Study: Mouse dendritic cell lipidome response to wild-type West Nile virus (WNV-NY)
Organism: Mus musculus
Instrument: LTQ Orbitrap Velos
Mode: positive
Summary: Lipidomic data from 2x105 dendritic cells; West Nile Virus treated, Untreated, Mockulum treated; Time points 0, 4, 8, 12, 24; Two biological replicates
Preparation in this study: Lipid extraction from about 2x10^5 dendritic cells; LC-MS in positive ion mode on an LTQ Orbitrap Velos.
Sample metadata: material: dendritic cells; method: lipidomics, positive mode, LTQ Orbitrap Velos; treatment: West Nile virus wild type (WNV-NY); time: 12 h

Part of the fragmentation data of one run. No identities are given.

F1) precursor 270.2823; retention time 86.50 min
- 97.1274 4
- 127.1561 3
- 144.1767 6
- 153.1176 3
- 158.1312 100
- 158.9425 3
- 192.8087 4
- 210.1737 8
- 215.2557 2
- 225.0773 3
- 227.1498 2
- 228.0373 5
- 234.2769 4
- 235.1396 3
- 242.0461 4
- 252.1649 27
- 253.1639 15

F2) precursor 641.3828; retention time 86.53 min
- 195.0901 82
- 207.1327 13
- 267.2802 42
- 283.3468 44
- 311.3688 17
- 340.0806 13
- 351.3990 13
- 353.0110 18
- 417.4208 21
- 503.2536 23
- 537.2325 15
- 543.6938 13
- 554.6309 12
- 555.5829 12
- 579.2831 12
- 583.2861 14
- 585.4489 49
- 605.3607 20
- 622.7883 34
- 623.6271 100
- 624.6069 53
- 630.3188 33

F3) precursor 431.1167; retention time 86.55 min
- 98.9853 100
- 126.8510 3
- 135.9372 3
- 195.0382 4
- 208.9552 21
- 210.9513 8
- 224.9045 3
- 284.3101 3
- 311.2971 6
- 316.9288 27
- 343.0211 3
- 361.0282 7
- 375.1762 5
- 378.6749 3
- 411.8722 3
- 413.0811 13

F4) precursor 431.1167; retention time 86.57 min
- 98.9436 4
- 141.0840 4
- 208.9368 7
- 211.0334 8
- 237.0067 100
- 263.2465 5
- 283.2918 6
- 293.1851 6
- 311.3478 11
- 318.8207 41
- 320.2187 6
- 320.9851 76
- 343.0497 27
- 357.2594 6
- 371.0091 11
- 375.2415 38
- 395.2493 6
- 403.4703 5
- 412.3931 5
- 413.2312 44
- 414.2269 13
- 415.1686 7

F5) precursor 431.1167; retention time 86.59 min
- 141.1576 12
- 167.0845 4
- 209.0368 9
- 211.1289 4
- 216.9269 5
- 237.1294 100
- 289.1025 5
- 291.2412 3
- 312.1493 5
- 318.8835 49
- 320.9689 84
- 343.0137 5
- 347.2093 4
- 357.0914 5
- 371.1148 10
- 374.2237 3
- 375.1547 62
- 393.3912 6
- 395.4198 4
- 412.2942 3
- 413.1425 49
- 414.2384 17

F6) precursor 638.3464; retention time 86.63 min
- 337.0265 4
- 338.0292 2
- 393.0905 9
- 394.0939 7
- 470.1251 2
- 525.1842 9
- 526.1891 24
- 581.2488 14
- 582.2519 100

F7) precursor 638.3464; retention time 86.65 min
- 526.2485 2
- 581.1865 14
- 582.2575 100
- 583.2435 2
- 621.3209 14

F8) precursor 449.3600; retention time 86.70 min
- 85.0738 21
- 141.1145 65
- 142.1691 62
- 143.0551 10
- 150.0262 4
- 151.0406 3
- 289.1944 43
- 290.1299 73
- 291.1219 100
- 307.1750 4
- 308.2056 30
- 309.2508 30
- 389.1766 9
- 391.3593 13
- 393.2303 10
- 407.2652 5
- 413.4536 8
- 414.1574 4
- 427.8694 4
- 430.4892 5
- 431.3787 25
- 432.4366 7

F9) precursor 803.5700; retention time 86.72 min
- 219.1791 100
- 220.0805 61
- 221.1248 15
- 390.4503 7
- 504.1990 7
- 562.3652 8
- 574.5302 5
- 585.4147 5
- 631.5538 5
- 643.6942 5
- 662.7889 6
- 685.4386 5
- 709.2316 16
- 710.1414 8
- 715.3948 6
- 730.5889 14
- 744.8726 9
- 768.9325 6
- 773.7087 6
- 785.0122 14
- 786.2297 98
- 787.0767 8

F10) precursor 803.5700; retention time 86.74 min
- 203.0799 6
- 219.1490 97
- 220.1180 100
- 221.2260 29
- 255.1611 6
- 357.2335 6
- 493.4602 5
- 561.3995 12
- 685.7921 6
- 699.8739 6
- 709.3679 15
- 729.5149 9
- 730.5157 14
- 743.8220 7
- 745.8323 6
- 760.7661 6
- 766.9954 8
- 767.9694 5
- 785.0233 37
- 786.0187 40
- 786.7280 35
- 787.8455 9

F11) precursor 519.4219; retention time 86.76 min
- 183.1068 7
- 255.2984 12
- 283.1655 14
- 293.3405 7
- 311.3365 14
- 323.1926 6
- 325.3651 6
- 343.2709 9
- 387.2144 6
- 389.2012 7
- 425.3112 6
- 431.1455 10
- 441.3032 7
- 459.2690 6
- 460.9055 23
- 463.3244 9
- 466.3494 7
- 483.4634 12
- 489.3997 14
- 501.4648 100
- 502.4207 24
- 503.3350 25

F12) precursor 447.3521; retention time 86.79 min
- 85.0704 26
- 99.0409 22
- 141.0559 86
- 148.9567 6
- 289.1484 100
- 289.7837 2
- 307.1735 45

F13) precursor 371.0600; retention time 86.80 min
- 116.9693 13
- 118.9850 2
- 159.0167 3
- 161.0324 2
- 192.8997 2
- 195.0383 100
- 268.9528 8
- 311.0003 11
- 329.0109 13
- 353.0477 5
- 371.0585 8

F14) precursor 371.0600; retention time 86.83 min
- 129.0253 3
- 147.0086 3
- 195.0210 22
- 203.1059 2
- 237.0697 3
- 241.2025 2
- 259.1423 11
- 268.9489 4
- 287.0154 2
- 294.9987 11
- 310.9923 8
- 313.0473 2
- 329.0138 100
- 353.1442 17
- 355.0766 16

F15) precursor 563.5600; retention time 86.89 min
- 163.0724 6
- 237.2209 28
- 251.1269 14
- 255.2659 7
- 269.3036 8
- 282.3124 100
- 293.2229 50
- 294.1347 7
- 299.3030 11
- 307.3822 9
- 309.2761 5
- 313.2849 13
- 327.3281 15
- 359.3694 6
- 387.4436 5
- 423.1006 12
- 429.3884 5
- 507.5139 21
- 513.7575 6
- 545.4939 49
- 546.8146 23
- 547.4661 6

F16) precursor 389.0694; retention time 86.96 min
- 108.0558 4
- 137.1038 4
- 177.1802 5
- 182.1114 4
- 231.1920 4
- 248.2666 4
- 255.2568 4
- 276.1683 5
- 277.2397 9
- 304.1970 21
- 315.0443 6
- 317.3634 9
- 318.2263 4
- 329.1349 23
- 333.1740 12
- 343.3778 4
- 344.2254 5
- 345.2663 8
- 353.4121 9
- 361.1521 4
- 371.0933 100
- 372.1917 39

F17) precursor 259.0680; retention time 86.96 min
- 114.9147 11
- 116.9689 2
- 128.0993 2
- 156.9616 9
- 168.0656 2
- 171.9873 2
- 175.1142 4
- 217.0194 14
- 241.1962 3
- 247.7395 2
- 259.0677 100

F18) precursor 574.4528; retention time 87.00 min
- 128.0567 65
- 225.1481 13
- 245.0354 13
- 283.2518 18
- 289.1757 11
- 292.8943 26
- 296.1944 15
- 298.2448 11
- 345.2538 23
- 346.1919 18
- 359.3675 15
- 429.2068 19
- 434.2134 47
- 447.3316 77
- 461.3713 26
- 471.8577 21
- 490.4643 11
- 498.2019 14
- 514.4149 58
- 528.6884 26
- 556.5012 100
- 557.5809 95

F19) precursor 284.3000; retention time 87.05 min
- 116.1506 2
- 125.1324 2
- 151.1674 2
- 153.1558 2
- 158.1512 12
- 165.2017 2
- 179.1315 2
- 200.2508 4
- 228.2175 2
- 248.2880 25
- 249.2727 46
- 256.3212 13
- 266.2464 51
- 267.2745 100

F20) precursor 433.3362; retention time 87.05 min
- 98.9854 97
- 147.1191 10
- 149.0249 100
- 167.0348 6
- 185.9625 5
- 208.9559 16
- 210.9527 19
- 244.9995 28
- 246.1501 4
- 321.0310 9
- 377.0957 17
- 390.9414 4

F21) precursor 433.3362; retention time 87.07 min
- 85.0963 61
- 99.0949 22
- 127.0542 91
- 141.0778 99
- 148.9260 23
- 211.0209 8
- 275.2350 100
- 285.0502 5
- 288.2835 13
- 289.1348 96
- 293.1048 42
- 307.2474 28
- 318.8841 7
- 320.8459 51
- 321.9023 7
- 322.9287 38
- 335.2094 3
- 377.0496 48
- 397.4606 4
- 415.2711 20
- 416.3248 15
- 433.3333 24

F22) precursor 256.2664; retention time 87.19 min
- 83.0740 4
- 116.1244 10
- 131.1613 4
- 137.0966 13
- 154.1869 2
- 168.1488 4
- 173.1699 3
- 177.0709 5
- 179.9966 19
- 181.1213 8
- 185.2257 5
- 186.1654 20
- 196.1447 26
- 197.0862 4
- 206.1355 5
- 211.1074 4
- 220.2479 9
- 224.1806 18
- 238.2223 100
- 241.1220 8

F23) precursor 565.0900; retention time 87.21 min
- 215.1531 4
- 241.2541 5
- 243.1796 2
- 271.2371 9
- 279.1635 4
- 281.2825 10
- 282.3132 3
- 309.3578 14
- 313.0435 2
- 327.3926 4
- 335.0522 16
- 371.1228 38
- 377.1664 3
- 452.3674 2
- 453.2271 5
- 505.2222 3
- 509.1745 100
- 546.8375 3
- 547.6525 16
- 548.4594 3

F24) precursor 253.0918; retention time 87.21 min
- 95.0868 9
- 98.9854 16
- 108.9277 99
- 109.1021 9
- 116.9692 100
- 123.1174 7
- 126.9391 9
- 132.1313 5
- 132.9641 59
- 150.9578 27
- 150.9750 8
- 168.9858 73
- 193.0049 17
- 195.0390 10
- 211.0333 38
- 235.1101 52
- 235.1680 6

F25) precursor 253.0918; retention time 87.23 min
- 123.1572 7
- 125.1607 4
- 135.0922 4
- 141.0842 3
- 151.1351 7
- 175.0476 4
- 177.0948 11
- 179.2004 3
- 192.9450 77
- 193.8961 4
- 195.1378 34
- 197.0832 13
- 198.0699 6
- 207.2360 10
- 209.1552 4
- 210.1209 3
- 211.0148 100
- 211.8307 2
- 221.1463 7
- 225.2614 5
- 235.2476 70
- 236.1355 6

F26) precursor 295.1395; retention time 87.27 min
- 123.1142 3
- 149.0996 6
- 151.0180 5
- 157.0814 2
- 183.2234 4
- 185.1186 3
- 193.0959 4
- 197.0891 5
- 207.0623 11
- 219.2120 2
- 235.0821 12
- 237.1429 14
- 249.3068 3
- 251.0677 6
- 252.2010 2
- 253.0703 20
- 253.9483 3
- 265.2641 5
- 277.1740 100
- 278.1967 5

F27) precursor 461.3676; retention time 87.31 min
- 97.1019 3
- 99.1156 30
- 141.1440 67
- 149.0398 16
- 155.1240 36
- 167.0762 3
- 181.0789 4
- 255.0891 2
- 289.1489 100
- 301.7147 3
- 303.0995 65
- 306.3230 2
- 307.2129 37
- 311.1965 2
- 321.2177 35
- 369.2857 2
- 401.2335 8
- 403.2600 4
- 409.2135 3
- 443.3538 12
- 444.2935 5

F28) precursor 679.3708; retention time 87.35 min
- 209.2394 12
- 209.9561 9
- 285.1152 18
- 292.2275 9
- 343.0282 16
- 369.4310 13
- 443.2436 10
- 450.9656 10
- 452.4827 10
- 491.3471 12
- 521.5174 12
- 531.4387 10
- 567.7911 12
- 597.0883 13
- 611.8564 16
- 618.6187 9
- 619.7372 23
- 621.3400 34
- 623.4307 13
- 651.3596 11
- 661.5185 88
- 662.4907 100

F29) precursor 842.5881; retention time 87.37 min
- 184.0852 46
- 264.2900 27
- 327.2871 25
- 393.2397 19
- 451.2844 24
- 573.6741 20
- 574.7287 38
- 585.5641 21
- 586.5430 20
- 587.4972 26
- 588.5583 48
- 661.8101 22
- 710.6456 22
- 746.7098 22
- 770.8385 20
- 784.7869 33
- 795.8145 29
- 799.7993 22
- 814.9673 31
- 823.7999 30
- 825.2108 100
- 825.9932 44

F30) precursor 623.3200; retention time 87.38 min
- 117.0112 25
- 147.1182 31
- 148.1213 18
- 159.0825 6
- 165.0331 6
- 215.1455 8
- 216.1485 7
- 223.0540 10
- 245.0001 21
- 246.0032 7
- 271.2079 6
- 272.2112 10
- 273.2158 7
- 280.1197 9
- 314.9284 13
- 321.0316 7
- 377.0966 10
- 378.0988 13
- 433.1588 44
- 434.1614 75
- 435.1644 57
- 623.3238 100

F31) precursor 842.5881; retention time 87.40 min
- 184.0752 38
- 234.2372 45
- 393.1174 100
- 455.2474 51
- 456.3731 32
- 553.2232 35
- 559.7455 61
- 560.9605 38
- 576.3439 28
- 587.5448 28
- 639.1873 40
- 683.8429 33
- 721.9846 49
- 724.0415 66
- 749.5936 29
- 768.8518 28
- 782.6346 46
- 784.4438 86
- 795.6591 66
- 799.7196 40
- 824.7692 87
- 825.7417 47

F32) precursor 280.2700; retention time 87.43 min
- 95.0867 6
- 97.1022 3
- 109.1024 6
- 114.0926 4
- 121.1026 3
- 123.1181 5
- 128.1084 4
- 135.1183 3
- 137.1339 3
- 142.1243 4
- 149.1341 4
- 151.1498 4
- 156.1400 4
- 161.1343 3
- 163.1499 3
- 165.1656 6
- 170.1557 3
- 179.1815 4
- 184.1715 4
- 245.2292 35
- 263.2398 55
- 280.2667 100

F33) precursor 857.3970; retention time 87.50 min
- 195.0782 27
- 319.3180 31
- 410.7592 23
- 445.2935 32
- 537.6000 24
- 567.5503 26
- 586.8798 32
- 600.7924 30
- 601.6138 100
- 617.5237 58
- 727.5800 66
- 749.6049 37
- 769.8124 64
- 782.5906 24
- 797.9330 100
- 799.5448 27
- 804.7095 29
- 821.8179 49
- 822.6638 47
- 838.9133 44
- 839.5535 85
- 840.8784 38

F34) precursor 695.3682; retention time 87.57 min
- 199.2565 22
- 281.1955 11
- 327.2621 15
- 387.2368 11
- 395.2105 18
- 401.3822 16
- 465.5565 17
- 495.3306 28
- 509.3061 12
- 535.3269 21
- 545.5264 11
- 585.0735 16
- 593.5121 12
- 621.4347 34
- 622.3617 34
- 632.4540 13
- 635.5255 24
- 639.3974 16
- 667.6273 10
- 677.0410 16
- 677.8793 100
- 678.7928 16

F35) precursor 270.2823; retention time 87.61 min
- 131.0998 2
- 153.0345 3
- 158.1214 100
- 195.0940 3
- 196.1837 3
- 208.2258 2
- 210.1649 16
- 211.0019 2
- 228.1571 6
- 229.1396 2
- 252.2034 21
- 253.1514 19

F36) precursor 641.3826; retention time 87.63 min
- 183.0992 18
- 195.0833 100
- 283.2663 37
- 288.2625 15
- 311.3841 16
- 313.1687 14
- 375.1994 17
- 435.3406 32
- 474.3649 20
- 511.8651 19
- 541.4467 17
- 581.4894 39
- 582.4330 29
- 584.2447 17
- 585.3752 22
- 589.1654 26
- 596.3842 14
- 598.0710 17
- 606.3293 14
- 619.3529 15
- 623.5394 90
- 624.3344 48

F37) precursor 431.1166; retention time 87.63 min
- 97.9283 3
- 98.9853 100
- 114.9331 3
- 160.9278 3
- 172.9609 3
- 184.1632 3
- 195.0384 7
- 208.9558 18
- 210.9513 9
- 311.2963 5
- 316.9294 24
- 361.0299 7
- 413.0808 7

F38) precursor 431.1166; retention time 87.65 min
- 209.1235 10
- 219.1859 4
- 237.0879 100
- 267.2801 5
- 273.3380 4
- 289.0781 4
- 307.2758 4
- 312.3556 4
- 318.9692 45
- 319.8665 5
- 320.9117 74
- 321.7700 9
- 343.0691 17
- 371.1212 15
- 373.3549 9
- 375.2426 69
- 375.8835 6
- 380.3280 4
- 395.2505 6
- 401.1374 5
- 413.2101 68
- 414.2515 15

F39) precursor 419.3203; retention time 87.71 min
- 71.0981 8
- 85.1164 17
- 127.0947 70
- 148.9968 34
- 165.0639 6
- 167.1997 11
- 182.8717 7
- 197.0936 6
- 261.1698 14
- 275.1671 100
- 279.2105 12
- 289.2277 31
- 293.1607 42
- 303.1198 7
- 307.0950 5
- 345.2706 5
- 357.4126 5
- 359.3307 9
- 362.2236 6
- 363.1335 9
- 401.3312 43
- 402.2685 23

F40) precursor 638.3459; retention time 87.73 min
- 337.0279 4
- 393.0905 11
- 394.0938 7
- 525.1862 8
- 526.1888 26
- 581.2493 12
- 582.2519 100

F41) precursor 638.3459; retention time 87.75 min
- 526.2660 4
- 581.2514 16
- 582.2361 100
- 583.2011 5
- 621.2198 17

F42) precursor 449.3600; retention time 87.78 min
- 85.0395 25
- 100.1201 15
- 141.0639 65
- 142.1449 45
- 143.1422 15
- 149.0203 12
- 149.9904 7
- 167.0475 4
- 267.0430 4
- 289.1200 39
- 290.1942 99
- 291.1671 100
- 307.1876 9
- 308.1764 26
- 309.2274 31
- 375.4483 5
- 389.2570 20
- 390.1125 4
- 391.3397 6
- 393.1627 4
- 431.2793 37
- 432.4073 5

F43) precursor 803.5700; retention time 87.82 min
- 203.2242 7
- 204.2178 8
- 219.2301 100
- 220.1993 92
- 221.2126 30
- 357.2126 8
- 501.7353 6
- 506.3877 8
- 547.8387 6
- 561.2038 10
- 571.7161 8
- 617.4573 10
- 683.3973 7
- 694.4543 9
- 700.3879 7
- 709.4415 16
- 730.6146 7
- 745.4955 7
- 767.6945 11
- 768.5020 15
- 785.6776 43
- 786.5811 42

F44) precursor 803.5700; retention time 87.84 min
- 219.1375 100
- 220.1574 85
- 221.1477 17
- 518.6173 5
- 535.6436 5
- 560.5685 7
- 561.5186 7
- 617.5881 5
- 620.4717 5
- 709.3446 14
- 711.2040 7
- 730.5857 16
- 745.4104 5
- 746.1674 5
- 761.3793 6
- 767.8300 5
- 768.7910 10
- 773.3715 5
- 784.9482 16
- 785.8998 39
- 786.5851 37
- 787.6205 9

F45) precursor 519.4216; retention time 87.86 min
- 235.1558 17
- 246.1259 15
- 253.2577 17
- 255.2426 28
- 265.3056 17
- 281.2240 13
- 283.1657 25
- 311.2747 26
- 348.4097 13
- 364.6920 15
- 407.4925 18
- 449.1834 14
- 453.7007 14
- 459.3141 23
- 460.2945 23
- 469.7922 22
- 477.3618 16
- 485.3610 13
- 501.3823 100
- 502.3112 87
- 503.2733 63
- 510.2749 13

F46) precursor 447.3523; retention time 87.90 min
- 85.0986 29
- 99.1033 17
- 141.0910 68
- 149.0146 6
- 287.1844 2
- 289.1051 100
- 307.1911 29

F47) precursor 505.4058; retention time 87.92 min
- 137.0983 6
- 191.2242 5
- 225.1956 4
- 227.2420 5
- 235.1574 4
- 253.0174 4
- 283.1294 7
- 297.2981 7
- 335.2268 10
- 337.1478 4
- 347.2365 7
- 348.2721 13
- 401.2180 4
- 403.3785 4
- 412.1434 5
- 419.9973 4
- 445.3148 10
- 447.4073 8
- 469.4253 11
- 478.2661 14
- 488.3075 100
- 489.4581 4

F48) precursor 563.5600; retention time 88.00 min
- 209.2570 14
- 237.1666 100
- 255.2887 34
- 265.2517 28
- 281.2956 44
- 283.2051 30
- 293.2015 85
- 313.3651 45
- 315.1929 20
- 327.3260 37
- 381.2979 13
- 423.2497 13
- 488.4810 19
- 492.5731 20
- 503.2792 17
- 504.3058 18
- 507.5066 38
- 521.5627 24
- 528.4884 13
- 545.5880 99
- 546.3319 44
- 547.1993 52

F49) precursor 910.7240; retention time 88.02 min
- 291.0908 56
- 480.1840 38
- 524.5383 27
- 608.6426 25
- 609.7140 29
- 624.0717 50
- 633.6311 25
- 650.5801 46
- 711.6777 41
- 739.1890 83
- 789.1776 73
- 799.3217 36
- 803.1808 32
- 847.5250 44
- 850.7705 55
- 863.6680 27
- 865.6030 24
- 866.3164 65
- 869.0210 83
- 874.4089 54
- 880.6193 20
- 892.8785 100

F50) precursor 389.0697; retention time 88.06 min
- 108.1030 5
- 123.0335 8
- 133.0275 7
- 137.0450 6
- 149.0903 6
- 241.1119 10
- 245.1165 5
- 255.2571 10
- 267.1796 9
- 283.2294 8
- 302.1917 12
- 311.2832 12
- 313.3395 5
- 327.3264 12
- 329.1221 17
- 330.1686 5
- 331.3408 6
- 332.2060 6
- 341.1826 5
- 353.2428 9
- 371.1044 100
- 372.2936 57

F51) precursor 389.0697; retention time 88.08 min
- 107.9992 6
- 136.8781 7
- 149.1642 4
- 191.1437 5
- 195.0459 5
- 208.1852 4
- 223.1995 3
- 277.3288 5
- 279.1506 2
- 286.1003 4
- 291.3560 3
- 304.2298 14
- 325.3440 6
- 329.3397 11
- 333.0546 11
- 344.3664 3
- 345.3518 6
- 356.3239 3
- 361.3535 3
- 370.3015 5
- 371.2773 100
- 372.2416 26

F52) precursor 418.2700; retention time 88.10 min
- 137.1306 23
- 165.0726 41
- 166.0839 17
- 191.1731 32
- 236.9427 18
- 249.0056 19
- 251.0798 60
- 268.2321 15
- 288.3607 15
- 318.2543 23
- 320.3216 30
- 358.3997 27
- 361.3575 22
- 362.1543 100
- 364.2922 15
- 378.2327 19
- 382.4210 32
- 386.1337 26
- 388.1713 33
- 400.3418 89
- 401.4262 22
- 402.3772 17

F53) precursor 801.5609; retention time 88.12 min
- 123.1456 5
- 132.0583 6
- 182.8559 6
- 183.8915 6
- 184.0753 47
- 186.2044 6
- 219.1764 100
- 221.8563 7
- 242.2766 5
- 259.3195 5
- 281.3134 6
- 305.1598 7
- 426.0751 7
- 431.0716 22
- 438.1883 7
- 570.7233 5

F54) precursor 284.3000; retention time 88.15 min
- 111.1157 3
- 129.1292 3
- 142.1306 3
- 150.1248 4
- 151.1726 3
- 156.1771 3
- 158.1111 8
- 164.1802 2
- 171.1281 3
- 185.2245 3
- 199.2545 5
- 200.2440 2
- 213.1569 3
- 224.2343 3
- 227.1946 3
- 228.2434 4
- 247.2597 6
- 248.2126 34
- 249.2221 55
- 256.2473 11
- 266.2281 66
- 267.2220 100

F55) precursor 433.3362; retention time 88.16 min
- 98.9854 63
- 147.1178 16
- 149.0249 100
- 192.8848 6
- 196.1920 5
- 208.9556 10
- 210.9515 20
- 244.9992 31
- 321.0312 12
- 349.9904 5
- 361.3924 5
- 369.8713 5
- 377.0956 20

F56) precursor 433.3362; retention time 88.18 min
- 85.1089 45
- 127.0344 60
- 141.0653 68
- 148.9664 18
- 209.0959 6
- 211.1861 4
- 239.0091 3
- 244.8806 3
- 275.1846 100
- 279.1004 4
- 289.1338 78
- 293.2391 24
- 307.1425 30
- 321.0103 28
- 321.9852 7
- 322.9483 22
- 377.1978 17
- 387.2947 4
- 397.0310 4
- 414.5016 3
- 415.3757 8
- 416.2508 12

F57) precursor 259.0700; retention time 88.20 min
- 90.8911 1
- 95.9401 1
- 114.9147 6
- 143.1295 1
- 156.9626 6
- 175.1145 1
- 191.1232 1
- 217.0202 10
- 233.8090 1
- 244.2751 1
- 245.2462 1
- 259.0677 100

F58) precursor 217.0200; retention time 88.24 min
- 71.0345 24
- 95.1099 21
- 109.0694 19
- 111.0311 24
- 119.1572 16
- 133.0696 13
- 139.0417 8
- 147.0685 16
- 148.1200 9
- 157.9852 37
- 161.2032 52
- 165.1540 7
- 172.1078 21
- 173.1068 73
- 183.1914 8
- 185.1301 39
- 189.2021 9
- 199.1829 100

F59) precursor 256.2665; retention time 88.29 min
- 102.0977 12
- 130.0667 14
- 137.1177 8
- 142.1472 15
- 153.1940 6
- 170.0105 5
- 179.9641 17
- 181.0025 6
- 184.0827 10
- 196.1338 47
- 197.1713 4
- 198.0520 10
- 199.1653 29
- 200.1093 8
- 205.9835 4
- 210.1642 10
- 214.1256 13
- 220.1528 23
- 224.1096 19
- 228.2049 31
- 238.1063 100
- 239.0909 30

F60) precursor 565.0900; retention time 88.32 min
- 215.1955 8
- 239.2728 2
- 241.1900 3
- 271.2581 12
- 279.2380 3
- 281.3181 7
- 282.3489 4
- 295.1347 2
- 299.2840 2
- 327.3575 5
- 335.2849 16
- 371.1039 43
- 453.2870 3
- 467.6502 2
- 501.4198 3
- 509.2006 100
- 546.6052 4
- 547.6930 12
- 548.4243 8
- 556.4797 3

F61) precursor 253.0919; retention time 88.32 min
- 95.0865 12
- 98.9854 9
- 108.1355 5
- 108.9277 100
- 109.1022 8
- 116.9693 85
- 121.1039 5
- 126.9386 17
- 132.9644 54
- 137.0953 5
- 150.9573 34
- 150.9743 13
- 168.9858 69
- 193.0044 20
- 195.0373 8
- 206.1376 6
- 211.0329 41
- 235.1102 49

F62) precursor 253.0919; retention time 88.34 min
- 95.1237 4
- 123.1004 11
- 133.0783 6
- 135.0383 5
- 137.1273 4
- 141.0042 5
- 149.1123 3
- 151.1368 8
- 152.9717 7
- 168.9945 15
- 175.0008 7
- 177.0476 11
- 192.8963 100
- 195.0559 25
- 197.1156 8
- 207.0369 7
- 208.1620 7
- 211.0612 78
- 221.1330 11
- 225.1287 4
- 235.2406 98
- 236.1768 6

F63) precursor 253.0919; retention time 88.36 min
- 151.0927 12
- 163.1432 6
- 165.1427 5
- 167.0936 4
- 168.9495 3
- 175.1068 6
- 177.1158 5
- 179.1088 5
- 183.1115 6
- 191.0674 4
- 192.9299 97
- 195.0930 23
- 196.1400 7
- 197.1721 13
- 207.2240 8
- 210.2588 10
- 210.9762 93
- 217.2589 25
- 221.2325 12
- 224.1688 6
- 235.1808 100
- 236.2087 10
